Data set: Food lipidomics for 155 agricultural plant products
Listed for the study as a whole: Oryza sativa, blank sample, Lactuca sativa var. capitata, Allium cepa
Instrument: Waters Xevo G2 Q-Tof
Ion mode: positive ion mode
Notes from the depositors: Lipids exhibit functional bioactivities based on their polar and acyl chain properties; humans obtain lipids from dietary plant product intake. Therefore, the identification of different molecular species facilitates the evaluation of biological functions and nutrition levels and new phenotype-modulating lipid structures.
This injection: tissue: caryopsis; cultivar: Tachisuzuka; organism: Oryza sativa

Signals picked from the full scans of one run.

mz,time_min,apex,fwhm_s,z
171.1033,6.80,6.8e2,3,-
925.6911,6.81,8.8e2,2,-
933.8134,6.81,8.3e2,5,-
267.1465,6.81,6.6e2,3,-
188.9588,6.81,1.6e3,32,-
906.7500,6.81,1.6e3,4,-
909.7420,6.81,1.1e3,4,-
449.3362,6.81,7.0e2,6,-
139.0520,6.81,6.4e2,2,-
261.1508,6.81,5.9e2,5,-
935.7244,6.82,1.8e3,5,-
944.7798,6.82,1.1e3,9,1
237.1647,6.82,6.6e2,4,-
719.6740,6.83,1.7e3,5,-
734.6583,6.83,1.1e3,3,-
371.3079,6.83,6.6e2,8,-
702.6999,6.83,6.1e2,5,-
205.0874,6.85,9.8e2,24,-
951.7046,6.85,7.8e2,4,-
241.1416,6.85,7.4e2,5,-
754.7257,6.85,6.4e2,3,-
211.1341,6.86,9.6e2,13,-
865.6658,6.86,7.8e2,9,-
958.8232,6.86,6.5e2,9,-
932.8038,6.88,1.5e3,11,-
123.0796,6.88,9.3e2,9,-
213.1494,6.88,6.5e2,10,-
862.7491,6.91,1.8e3,13,-
534.5571,6.91,1.6e3,7,-
951.7753,6.91,1.3e3,8,-
936.7195,6.91,1.3e3,11,-
213.1156,6.91,8.1e2,11,-
111.0900,6.91,6.9e2,11,-
864.7574,6.93,1.1e3,9,-
915.6838,6.93,9.4e2,9,-
903.7711,6.93,8.3e2,11,-
934.8048,6.93,7.3e2,6,1
913.7561,6.95,1.5e3,6,-
1026.8281,6.95,7.1e2,7,-
984.8069,6.95,6.4e2,7,-
